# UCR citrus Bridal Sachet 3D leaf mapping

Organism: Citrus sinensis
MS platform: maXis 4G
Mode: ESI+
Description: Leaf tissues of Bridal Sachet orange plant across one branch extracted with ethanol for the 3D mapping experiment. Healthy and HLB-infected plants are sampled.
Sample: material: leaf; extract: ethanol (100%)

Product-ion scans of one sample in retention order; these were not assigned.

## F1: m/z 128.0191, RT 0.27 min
83.062 (155)
84.080 (999)
99.044 (96)
125.023 (178)
128.021 (118)

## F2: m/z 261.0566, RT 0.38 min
127.037 (91)
189.949 (96)
222.043 (166)
243.045 (217)
261.058 (999)

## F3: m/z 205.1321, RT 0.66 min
118.943 (122)
130.954 (156)
148.066 (102)
160.077 (468)
161.074 (273)
185.020 (112)
187.003 (156)
189.878 (122)
195.114 (141)
205.133 (999)

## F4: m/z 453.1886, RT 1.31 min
160.078 (108)
246.974 (66)
272.988 (56)
361.145 (92)
365.090 (56)
367.186 (56)
397.352 (54)
409.205 (56)
413.895 (57)
453.190 (999)

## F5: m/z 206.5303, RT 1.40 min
98.977 (142)
105.033 (999)
106.034 (154)
152.071 (114)
154.967 (108)
158.990 (114)
163.030 (120)
194.997 (105)
195.126 (102)
200.104 (102)

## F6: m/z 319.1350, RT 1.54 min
113.091 (100)
246.892 (103)
261.126 (200)
267.003 (69)
319.137 (999)

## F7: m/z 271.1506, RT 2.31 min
103.069 (106)
156.010 (57)
163.036 (49)
177.051 (125)
190.985 (57)
195.068 (104)
212.998 (47)
249.021 (64)
252.094 (82)
271.151 (999)

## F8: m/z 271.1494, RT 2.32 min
117.057 (46)
164.036 (66)
170.040 (46)
194.961 (47)
197.009 (63)
202.099 (61)
203.017 (49)
257.934 (74)
269.139 (51)
271.149 (999)

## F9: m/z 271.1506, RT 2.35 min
152.953 (58)
154.077 (58)
210.997 (56)
214.213 (61)
216.042 (80)
218.093 (93)
242.049 (88)
247.091 (77)
254.044 (58)
271.154 (999)

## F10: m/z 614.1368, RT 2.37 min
129.034 (128)
275.056 (173)
287.057 (999)
288.061 (270)
303.051 (458)
303.081 (285)
304.081 (173)
361.027 (154)
379.029 (642)
535.955 (146)

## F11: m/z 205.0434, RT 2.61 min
98.988 (92)
149.021 (77)
156.089 (82)
158.997 (82)
171.049 (310)
171.073 (82)
177.050 (84)
192.058 (107)
199.023 (84)
205.043 (999)

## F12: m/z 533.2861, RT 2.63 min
107.074 (63)
160.075 (63)
171.109 (68)
177.049 (100)
205.132 (87)
207.065 (66)
362.385 (129)
367.179 (66)
405.391 (70)
533.289 (999)

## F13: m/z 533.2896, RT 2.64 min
160.079 (171)
205.144 (106)
247.984 (68)
249.000 (87)
287.959 (110)
300.901 (84)
361.108 (167)
467.294 (76)
510.478 (152)
533.283 (999)

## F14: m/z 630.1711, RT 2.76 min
85.029 (203)
153.016 (270)
177.050 (329)
303.086 (999)
304.091 (350)
377.058 (176)
395.063 (197)
465.137 (206)
476.119 (467)
630.166 (747)

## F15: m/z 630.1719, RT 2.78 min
153.017 (322)
177.053 (252)
303.086 (999)
331.102 (165)
359.047 (165)
377.051 (221)
395.059 (290)
449.145 (199)
476.114 (764)
630.166 (769)

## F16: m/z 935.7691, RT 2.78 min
153.017 (176)
303.084 (999)
304.086 (221)
359.042 (245)
377.054 (268)
395.066 (224)
630.169 (206)
667.153 (245)
668.158 (178)
685.159 (175)

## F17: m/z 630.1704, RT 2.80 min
85.025 (175)
153.015 (440)
303.042 (172)
303.082 (999)
304.086 (146)
377.053 (170)
413.115 (156)
476.113 (432)
611.201 (151)
630.167 (713)

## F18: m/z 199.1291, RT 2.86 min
90.973 (108)
157.048 (140)
159.024 (112)
164.979 (126)
176.972 (117)
177.065 (117)
177.954 (103)
177.976 (99)
188.018 (140)
199.127 (999)

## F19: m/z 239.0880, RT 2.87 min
140.949 (85)
154.941 (98)
158.997 (123)
174.969 (94)
198.952 (111)
207.042 (132)
219.026 (106)
221.031 (123)
233.961 (85)
239.087 (999)

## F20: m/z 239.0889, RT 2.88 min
84.957 (132)
95.083 (192)
157.090 (178)
198.000 (146)
203.083 (132)
217.034 (137)
222.023 (187)
226.049 (128)
226.932 (150)
239.087 (999)

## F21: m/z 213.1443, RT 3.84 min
143.994 (92)
152.944 (63)
159.072 (80)
170.056 (66)
170.970 (59)
177.134 (66)
188.923 (82)
190.992 (113)
200.094 (68)
213.142 (999)

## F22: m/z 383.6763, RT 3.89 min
139.056 (79)
174.069 (104)
296.106 (98)
339.168 (79)
354.925 (82)
355.699 (92)
360.961 (82)
370.673 (82)
376.140 (92)
383.676 (999)

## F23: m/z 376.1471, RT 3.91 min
130.060 (131)
131.049 (63)
195.970 (96)
212.112 (83)
242.137 (68)
258.066 (68)
260.024 (61)
362.146 (124)
366.117 (83)
376.145 (999)

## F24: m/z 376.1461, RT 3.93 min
93.068 (46)
170.060 (39)
257.082 (37)
262.097 (49)
317.084 (39)
323.069 (37)
334.072 (40)
348.943 (36)
374.152 (53)
376.147 (999)

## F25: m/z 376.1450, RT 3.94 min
131.069 (56)
170.059 (66)
188.950 (73)
231.071 (71)
276.953 (66)
292.944 (78)
330.914 (108)
344.101 (71)
369.138 (64)
376.150 (999)

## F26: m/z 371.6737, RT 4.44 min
194.102 (129)
276.128 (132)
298.146 (132)
327.656 (136)
340.652 (275)
340.689 (136)
349.663 (334)
350.166 (151)
357.687 (151)
371.679 (999)

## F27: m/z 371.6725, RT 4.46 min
178.070 (26)
285.144 (18)
285.268 (18)
326.659 (19)
340.654 (41)
349.659 (87)
350.161 (79)
357.672 (22)
362.671 (36)
371.674 (999)

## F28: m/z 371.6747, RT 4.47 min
257.098 (35)
294.146 (26)
315.099 (33)
335.663 (30)
343.080 (204)
349.667 (113)
357.093 (44)
362.669 (32)
363.234 (33)
371.675 (999)

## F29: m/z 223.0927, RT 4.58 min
141.957 (120)
143.517 (113)
223.089 (999)

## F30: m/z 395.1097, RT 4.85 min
326.936 (55)
337.384 (55)
344.933 (52)
357.107 (83)
365.066 (248)
373.118 (77)
373.154 (58)
380.093 (162)
381.081 (83)
395.115 (999)

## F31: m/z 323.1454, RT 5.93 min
236.871 (66)
288.377 (69)
314.578 (69)
321.534 (98)
323.147 (999)

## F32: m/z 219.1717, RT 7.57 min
119.084 (63)
163.002 (122)
166.998 (63)
173.111 (61)
175.149 (63)
194.982 (72)
209.983 (61)
210.994 (72)
212.139 (65)
219.173 (999)

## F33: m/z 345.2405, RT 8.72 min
191.138 (54)
254.982 (57)
295.972 (85)
306.678 (38)
308.023 (66)
345.241 (999)

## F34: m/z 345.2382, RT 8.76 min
130.944 (59)
173.983 (69)
187.009 (52)
195.024 (75)
249.083 (46)
345.239 (999)

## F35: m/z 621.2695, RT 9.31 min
433.195 (86)
447.252 (86)
505.228 (72)
521.246 (74)
533.227 (88)
547.230 (125)
548.221 (72)
549.248 (137)
593.289 (76)
621.272 (999)

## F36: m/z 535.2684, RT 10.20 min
405.202 (69)
420.222 (38)
433.199 (77)
435.252 (47)
447.215 (108)
448.256 (26)
486.803 (20)
507.275 (52)
508.284 (22)
535.269 (999)

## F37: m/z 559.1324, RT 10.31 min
223.061 (48)
231.083 (52)
299.064 (48)
317.096 (67)
362.937 (63)
368.278 (57)
372.099 (73)
461.233 (48)
545.401 (48)
559.129 (999)

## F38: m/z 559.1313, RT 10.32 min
167.056 (47)
189.158 (45)
191.003 (49)
242.844 (45)
281.053 (38)
366.796 (53)
425.381 (53)
435.975 (53)
515.219 (44)
559.131 (999)

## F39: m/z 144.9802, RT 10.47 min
84.958 (72)
121.965 (999)
122.971 (75)
131.958 (140)
132.967 (51)
144.983 (907)

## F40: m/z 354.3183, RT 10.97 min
89.042 (115)
103.025 (89)
127.093 (113)
131.088 (132)
199.090 (81)
313.291 (89)
314.304 (94)
331.303 (311)
349.319 (191)
354.319 (999)

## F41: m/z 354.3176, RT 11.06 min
117.961 (119)
121.082 (171)
178.127 (145)
203.860 (124)
226.948 (119)
313.300 (212)
331.302 (999)
332.313 (274)
333.315 (114)
351.167 (119)

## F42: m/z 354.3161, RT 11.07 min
89.038 (125)
97.047 (164)
173.990 (121)
211.047 (121)
215.995 (222)
230.142 (130)
331.311 (468)
331.355 (179)
332.299 (309)
354.317 (999)

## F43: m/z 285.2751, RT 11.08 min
83.051 (94)
85.104 (79)
110.106 (82)
125.107 (107)
159.136 (91)
168.142 (66)
215.194 (94)
229.883 (69)
274.044 (94)
285.276 (999)

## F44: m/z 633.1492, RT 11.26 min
225.043 (24)
276.845 (17)
293.255 (22)
355.071 (23)
357.068 (29)
371.094 (44)
373.101 (30)
604.130 (21)
604.835 (17)
633.154 (999)

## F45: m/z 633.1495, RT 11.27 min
223.069 (19)
225.041 (28)
249.925 (25)
277.203 (29)
373.103 (64)
447.111 (22)
485.914 (23)
590.177 (21)
631.618 (21)
633.150 (999)

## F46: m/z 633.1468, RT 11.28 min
247.094 (53)
260.869 (73)
269.061 (58)
357.065 (68)
369.096 (56)
400.916 (60)
465.771 (51)
487.301 (63)
631.066 (70)
633.149 (999)

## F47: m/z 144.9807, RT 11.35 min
85.041 (52)
102.951 (55)
121.966 (621)
121.994 (68)
122.968 (91)
123.962 (182)
131.958 (146)
144.983 (999)

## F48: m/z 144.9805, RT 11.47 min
121.967 (999)
123.965 (233)
129.029 (108)
131.961 (370)
132.961 (146)
144.979 (828)

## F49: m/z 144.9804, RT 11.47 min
121.964 (999)
123.964 (229)
131.955 (90)
132.956 (48)
144.979 (526)

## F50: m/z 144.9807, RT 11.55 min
121.946 (225)
121.964 (999)
122.967 (79)
131.960 (243)
132.952 (49)
133.960 (56)
144.983 (643)

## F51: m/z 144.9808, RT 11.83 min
121.965 (999)
131.963 (158)
144.979 (570)

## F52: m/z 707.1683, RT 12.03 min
261.157 (18)
299.054 (18)
359.022 (19)
373.095 (22)
445.126 (22)
472.758 (22)
496.888 (18)
569.450 (21)
704.479 (22)
707.171 (999)

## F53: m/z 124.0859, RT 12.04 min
83.059 (30)
124.086 (999)

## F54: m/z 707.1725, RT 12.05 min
173.986 (44)
201.024 (34)
337.112 (40)
342.770 (32)
355.074 (78)
355.964 (40)
373.101 (83)
457.800 (39)
705.497 (47)
707.167 (999)

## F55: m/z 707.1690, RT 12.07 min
117.989 (111)
284.827 (74)
356.077 (123)
359.024 (98)
373.099 (135)
535.035 (102)
537.345 (90)
659.751 (74)
700.426 (90)
707.176 (999)

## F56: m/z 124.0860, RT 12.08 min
123.091 (90)
123.965 (143)
124.036 (253)
124.087 (999)

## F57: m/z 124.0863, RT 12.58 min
116.971 (26)
124.086 (999)

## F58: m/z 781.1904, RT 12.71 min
176.993 (26)
223.062 (33)
225.059 (31)
301.062 (30)
355.068 (47)
371.094 (62)
372.104 (60)
609.415 (29)
779.508 (28)
781.187 (999)

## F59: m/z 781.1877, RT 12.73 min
268.978 (24)
285.007 (26)
299.057 (48)
355.062 (27)
357.068 (31)
360.022 (30)
371.099 (51)
372.100 (35)
373.098 (40)
781.186 (999)

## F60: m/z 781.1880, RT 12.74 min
287.001 (37)
299.056 (36)
357.086 (30)
371.100 (54)
372.103 (32)
373.099 (49)
445.141 (34)
446.122 (30)
779.486 (40)
781.191 (999)
